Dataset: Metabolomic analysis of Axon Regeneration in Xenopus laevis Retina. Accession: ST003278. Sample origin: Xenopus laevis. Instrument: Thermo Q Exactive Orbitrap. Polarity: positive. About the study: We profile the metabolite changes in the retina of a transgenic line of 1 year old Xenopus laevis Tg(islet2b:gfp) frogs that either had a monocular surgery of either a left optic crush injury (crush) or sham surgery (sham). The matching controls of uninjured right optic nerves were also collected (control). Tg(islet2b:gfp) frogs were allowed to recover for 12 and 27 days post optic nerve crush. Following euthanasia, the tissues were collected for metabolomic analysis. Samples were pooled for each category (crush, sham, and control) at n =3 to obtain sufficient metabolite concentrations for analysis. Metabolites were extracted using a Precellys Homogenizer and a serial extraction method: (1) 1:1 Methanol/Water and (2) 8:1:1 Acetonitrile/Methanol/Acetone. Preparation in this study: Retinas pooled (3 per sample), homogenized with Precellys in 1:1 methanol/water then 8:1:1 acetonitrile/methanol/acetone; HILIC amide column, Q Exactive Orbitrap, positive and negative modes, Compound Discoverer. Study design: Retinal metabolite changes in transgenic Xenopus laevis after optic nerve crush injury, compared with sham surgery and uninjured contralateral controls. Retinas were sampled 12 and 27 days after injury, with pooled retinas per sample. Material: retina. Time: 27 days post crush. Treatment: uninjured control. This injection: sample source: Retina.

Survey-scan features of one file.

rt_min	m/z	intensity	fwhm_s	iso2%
1.30	279.0926	9.0e6	4	2
1.30	298.3096	7.4e6	7	-
1.30	198.0973	5.7e6	4	-
1.30	113.1074	5.5e6	4	-
1.30	167.1539	5.2e6	7	-
1.30	102.0916	4.9e6	4	-
1.30	146.1173	3.8e6	6	-
1.30	300.3252	3.1e6	7	-
1.30	88.1125	3.0e6	4	-
1.30	217.1042	2.8e6	6	-
1.30	79.9902	2.7e6	4	-
1.30	483.1641	2.6e6	7	-
1.37	83.0608	9.8e6	3	-
1.37	300.2008	4.7e6	4	-
1.37	256.1747	3.9e6	4	-
1.44	285.3336	3.7e7	4	-
1.44	205.0789	3.2e7	4	5
1.44	332.3301	2.2e7	4	2
1.44	74.0969	2.2e7	3	-
1.44	304.2989	2.2e7	4	2
1.44	86.0968	2.1e7	3	-
1.44	256.2991	1.6e7	4	-
1.44	105.0425	1.4e7	4	-
1.44	298.3095	1.4e7	4	-
1.44	180.0585	1.2e7	4	3
1.44	279.0925	1.2e7	4	-
1.44	83.0608	9.9e6	4	-
1.44	300.2008	7.9e6	4	-
1.44	167.1539	7.8e6	4	-
1.44	133.0758	7.7e6	4	-
1.44	146.1172	7.1e6	4	-
1.44	102.0915	7.0e6	4	-
1.44	113.1074	7.0e6	4	-
1.44	344.2268	5.7e6	4	-
1.44	300.3252	5.3e6	4	-
1.44	256.1747	4.9e6	4	-
1.44	282.3147	4.4e6	4	-
1.44	88.1124	4.2e6	3	-
1.44	360.3613	4.2e6	4	4
1.44	261.1301	3.8e6	4	-
